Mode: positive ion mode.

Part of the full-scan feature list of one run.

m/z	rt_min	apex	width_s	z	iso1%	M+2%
180.095	5.03	1.2e5	33	-	-	-
144.066	5.03	1.2e5	195	-	-	-
256.263	5.03	1.0e5	105	-	-	-
400.243	5.03	1.0e5	52	-	-	-
181.084	5.03	9.3e4	30	-	-	-
142.050	5.03	8.8e4	70	-	-	-
553.194	5.03	8.1e4	16	-	-	-
540.173	5.03	7.9e4	18	-	-	-
212.164	5.03	7.1e4	19	-	-	-
481.147	5.03	7.0e4	10	-	-	-
227.139	5.03	6.0e4	55	-	-	-
429.081	5.06	1.9e5	30	-	-	-
539.198	5.06	1.6e5	21	-	-	-
174.089	5.06	1.4e5	21	-	-	-
537.197	5.06	1.2e5	18	-	-	-
147.092	5.06	8.2e4	67	-	-	-
685.282	5.06	7.1e4	15	-	-	-
381.186	5.06	6.1e4	21	-	-	-
454.061	5.08	7.6e4	18	-	-	-
581.200	5.08	6.7e4	40	-	-	-
281.134	5.08	6.6e4	61	-	-	-
227.102	5.08	5.5e4	21	-	-	-
231.124	5.08	5.3e4	12	-	-	-
554.188	5.11	3.3e5	21	-	-	-
209.092	5.11	2.2e5	26	-	-	-
514.157	5.11	1.5e5	39	-	-	-
512.178	5.11	1.3e5	22	-	-	-
645.224	5.11	1.0e5	51	-	-	-
592.220	5.11	9.0e4	24	-	-	-
564.170	5.11	8.6e4	16	-	-	-
496.146	5.11	8.4e4	66	-	-	-
448.053	5.11	7.9e4	45	-	-	-
139.050	5.11	7.0e4	88	-	-	-
544.215	5.11	6.6e4	12	-	-	-
84.508	5.11	6.5e4	13	-	-	-
287.087	5.11	6.2e4	27	-	-	-
134.109	5.11	5.9e4	13	-	-	-
306.081	5.11	5.3e4	13	-	-	-
250.092	5.13	2.5e5	84	-	-	-
545.212	5.13	2.2e5	21	-	-	-
561.205	5.13	1.6e5	15	-	-	-
530.199	5.13	1.3e5	49	-	-	-
590.220	5.13	1.2e5	46	-	-	-
633.251	5.13	1.0e5	33	-	-	-
180.080	5.13	9.0e4	21	-	-	-
266.087	5.13	8.3e4	93	-	-	-
302.098	5.13	7.4e4	30	-	-	-
169.134	5.13	5.7e4	9	-	-	-
383.217	5.13	5.4e4	10	-	-	-
193.143	5.13	5.2e4	33	-	-	-
622.244	5.13	5.1e4	29	-	-	-
414.068	5.13	4.9e4	9	-	-	-
431.039	5.13	4.5e4	21	-	-	-
548.210	5.16	3.5e5	27	-	-	-
523.182	5.16	2.8e5	51	-	-	-
673.282	5.16	1.7e5	24	1	52	-
173.128	5.16	1.6e5	55	-	-	-
615.228	5.16	1.2e5	32	-	-	-
173.084	5.16	8.6e4	9	-	-	-
603.213	5.16	8.5e4	45	-	-	-
207.124	5.16	7.9e4	121	-	-	-
692.299	5.16	7.2e4	21	-	-	-
217.064	5.16	5.4e4	13	-	-	-
100.076	5.16	4.6e4	18	-	-	-
616.224	5.18	4.6e5	32	1	25	-
591.216	5.18	4.0e5	43	-	-	-
754.335	5.18	2.8e5	29	1	24	-
747.318	5.18	2.6e5	39	1	48	-
623.242	5.18	2.3e5	35	-	-	-
583.203	5.18	2.3e5	44	-	-	-
638.207	5.18	1.6e5	44	-	-	-
680.299	5.18	1.6e5	19	-	-	-
443.060	5.18	8.5e4	54	-	-	-
566.188	5.18	7.1e4	41	-	-	-
722.310	5.18	6.0e4	37	-	-	-
491.060	5.18	5.7e4	29	-	-	-
746.323	5.18	5.7e4	39	-	-	-
311.037	5.18	4.9e4	18	-	-	-
552.173	5.21	2.6e5	45	-	-	-
248.076	5.21	1.0e5	93	-	-	-
588.194	5.21	9.0e4	48	-	-	-
600.194	5.21	6.5e4	33	-	-	-
452.176	5.21	6.2e4	19	-	-	-
569.210	5.21	6.1e4	24	-	-	-
610.176	5.21	5.0e4	12	-	-	-
171.077	5.23	4.6e5	45	-	-	-
168.123	5.23	8.2e4	36	-	-	-
171.048	5.23	6.6e4	23	-	-	-
344.177	5.23	6.0e4	36	-	-	-
577.200	5.26	1.6e5	48	-	-	-
337.160	5.26	1.3e5	49	-	-	-
138.092	5.26	9.2e4	45	-	-	-
753.338	5.26	7.5e4	41	-	-	-
761.352	5.26	6.2e4	36	-	-	-
188.092	5.26	5.5e4	27	-	-	-
589.200	5.28	5.1e4	9	-	-	-
228.048	5.28	4.5e4	18	-	-	-
499.194	5.31	4.4e4	14	-	-	-
218.085	5.36	6.7e4	21	-	-	-
134.081	5.38	2.1e5	42	-	-	-
230.113	5.38	1.2e5	23	-	-	-
290.087	5.38	1.1e5	121	-	-	-
559.189	5.38	1.0e5	43	-	-	-
216.098	5.38	7.6e4	17	-	-	-
298.096	5.38	7.4e4	14	-	-	-
132.066	5.38	6.9e4	29	-	-	-
208.154	5.38	6.7e4	37	-	-	-
189.059	5.38	6.4e4	26	-	-	-
494.100	5.38	6.3e4	27	-	-	-
247.042	5.38	6.0e4	24	-	-	-
509.071	5.38	5.8e4	21	-	-	-
167.045	5.38	5.5e4	14	-	-	-
222.061	5.38	5.1e4	21	-	-	-
130.061	5.41	2.7e5	61	-	-	-
571.187	5.41	8.9e4	52	-	-	-
529.095	5.41	8.7e4	45	-	-	-
371.315	5.41	5.3e4	8	-	-	-
217.071	5.41	4.8e4	18	-	-	-
86.060	5.43	1.1e5	122	-	-	-
164.143	5.43	7.9e4	93	-	-	-
309.227	5.43	6.8e4	152	-	-	-
185.056	5.43	4.3e4	11	-	-	-
112.051	5.46	5.9e4	15	-	-	-
415.211	5.46	5.7e4	22	-	-	-
243.097	5.46	4.3e4	6	-	-	-
127.062	5.48	2.4e5	21	-	-	-
252.086	5.48	6.9e4	18	-	-	-
426.104	5.48	6.2e4	6	-	-	-
624.191	5.51	9.9e4	46	-	-	-
609.226	5.53	2.0e5	48	-	-	-
139.114	5.53	1.3e5	32	-	-	-
130.086	5.53	7.3e4	49	-	-	-
204.050	5.53	6.1e4	30	-	-	-
386.128	5.53	5.6e4	29	-	-	-
537.166	5.53	5.3e4	35	-	-	-
570.183	5.56	2.9e5	51	-	-	-
602.210	5.56	2.8e5	52	-	-	-
205.126	5.56	1.6e5	24	-	-	-
127.073	5.56	1.3e5	21	-	-	-
163.079	5.56	1.1e5	33	-	-	-
248.170	5.56	8.6e4	128	-	-	-
336.109	5.56	6.6e4	24	-	-	-
473.264	5.56	6.1e4	146	-	-	-
215.139	5.56	5.9e4	28	-	-	-
229.154	5.56	4.8e4	15	-	-	-
495.187	5.58	1.4e5	22	-	-	-
370.233	5.58	1.3e5	54	-	-	-
208.064	5.58	1.0e5	31	-	-	-
325.129	5.58	9.0e4	28	-	-	-
203.175	5.58	4.6e4	12	-	-	-
496.183	5.61	4.1e5	45	1	24	-
190.082	5.61	3.7e5	27	-	-	-
521.083	5.61	3.5e5	36	1	30	-
503.200	5.61	2.0e5	22	-	-	-
739.323	5.61	6.3e4	19	-	-	-
340.104	5.61	4.5e4	15	-	-	-
740.321	5.63	1.8e5	22	-	-	-
401.187	5.63	1.7e5	22	-	-	-
180.146	5.63	1.5e5	27	-	-	-
582.183	5.63	7.3e4	37	-	-	-
237.196	5.63	6.8e4	100	-	-	-
555.208	5.63	6.5e4	27	-	-	-
116.071	5.63	6.5e4	49	-	-	-
189.051	5.63	6.2e4	18	-	-	-
298.096	5.63	6.0e4	7	-	-	-
694.314	5.63	5.8e4	10	-	-	-
490.155	5.63	5.5e4	15	-	-	-
270.315	5.63	5.1e4	23	-	-	-
126.074	5.63	4.5e4	26	-	-	-
589.199	5.63	4.5e4	10	-	-	-
245.065	5.66	3.7e5	31	-	-	-
264.107	5.66	3.1e5	31	-	-	-
733.303	5.66	1.8e5	30	1	38	-
563.221	5.66	1.8e5	18	-	-	-
132.106	5.66	1.8e5	19	-	-	-
139.124	5.66	1.4e5	49	-	-	-
601.213	5.66	7.3e4	40	-	-	-
236.064	5.66	6.7e4	18	-	-	-
125.090	5.66	6.6e4	52	-	-	-
386.073	5.66	6.2e4	36	-	-	-
732.307	5.66	5.1e4	10	-	-	-
595.211	5.66	5.1e4	10	-	-	-
556.204	5.68	3.0e5	24	1	29	-
261.155	5.68	2.6e5	45	-	-	-
510.162	5.68	1.1e5	25	-	-	-
132.143	5.68	9.3e4	18	-	-	-
454.172	5.68	9.2e4	16	-	-	-
259.092	5.68	9.2e4	52	-	-	-
687.297	5.68	7.9e4	12	-	-	-
338.155	5.68	7.6e4	16	-	-	-
139.163	5.68	7.2e4	25	-	-	-
231.124	5.68	7.1e4	72	-	-	-
101.060	5.68	6.7e4	99	-	-	-
569.186	5.68	6.2e4	33	-	-	-
395.173	5.68	5.4e4	16	-	-	-
464.161	5.68	5.3e4	7	-	-	-
472.135	5.68	4.9e4	9	-	-	-
115.123	5.68	4.5e4	16	-	-	-
346.076	5.71	1.8e5	37	-	-	-
91.107	5.71	1.3e5	28	-	-	-
